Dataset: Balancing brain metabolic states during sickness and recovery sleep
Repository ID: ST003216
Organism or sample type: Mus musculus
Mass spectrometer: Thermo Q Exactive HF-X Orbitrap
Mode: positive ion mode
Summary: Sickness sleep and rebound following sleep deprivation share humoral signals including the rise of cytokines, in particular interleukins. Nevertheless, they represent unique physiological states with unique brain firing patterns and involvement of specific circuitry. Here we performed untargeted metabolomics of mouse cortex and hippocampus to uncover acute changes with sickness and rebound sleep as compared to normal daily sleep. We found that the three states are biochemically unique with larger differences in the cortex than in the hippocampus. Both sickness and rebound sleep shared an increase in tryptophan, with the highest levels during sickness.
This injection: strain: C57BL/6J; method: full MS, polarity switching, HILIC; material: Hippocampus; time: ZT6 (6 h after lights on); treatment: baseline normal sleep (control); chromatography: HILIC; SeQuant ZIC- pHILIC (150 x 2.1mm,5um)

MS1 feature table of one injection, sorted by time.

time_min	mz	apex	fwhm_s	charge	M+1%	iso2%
6.92	203.103	3.5e5	11	-	-	-
6.92	218.113	3.3e5	14	-	-	-
6.94	186.076	1.5e6	17	1	8	-
6.94	313.983	9.3e5	32	-	-	-
6.94	212.120	9.0e5	27	-	-	-
6.94	125.036	7.2e5	36	-	-	-
6.94	144.065	5.3e5	26	-	-	-
6.94	205.118	3.2e5	9	-	-	-
6.96	245.077	2.8e6	9	1	10	-
6.96	209.056	1.0e6	9	-	-	-
6.96	155.045	4.9e5	9	-	-	-
6.96	179.045	3.4e5	11	-	-	-
6.96	244.129	3.3e5	10	-	-	-
6.96	435.208	2.9e5	9	-	-	-
6.98	124.087	5.2e6	9	-	-	-
6.98	125.071	3.0e6	11	-	-	-
6.98	282.083	7.4e5	7	-	-	-
7.00	206.102	2.9e5	5	-	-	-
7.01	148.097	1.6e6	15	1	6	-
7.01	212.089	1.1e6	26	-	-	-
7.01	77.091	6.3e5	5	-	-	-
7.01	204.053	5.9e5	36	-	-	-
7.01	208.045	4.7e5	23	-	-	-
7.01	210.222	3.2e5	15	-	-	-
7.01	217.154	2.9e5	9	-	-	-
7.05	714.063	3.4e5	19	-	-	-
7.07	124.087	5.0e6	8	-	-	-
7.07	186.185	3.4e5	20	-	-	-
7.07	176.128	2.9e5	14	-	-	-
7.09	152.057	1.3e6	9	-	-	-
7.09	174.160	4.2e5	11	-	-	-
7.09	340.047	2.9e5	24	-	-	-
7.11	319.113	4.2e6	8	1	11	-
7.11	203.139	1.1e6	11	1	15	-
7.11	212.070	9.3e5	24	-	-	-
7.13	183.043	9.2e5	10	-	-	-
7.13	212.105	3.1e5	17	-	-	-
7.15	123.097	1.2e6	9	-	-	-
7.15	84.081	1.1e6	9	-	-	-
7.15	212.101	1.1e6	45	-	-	-
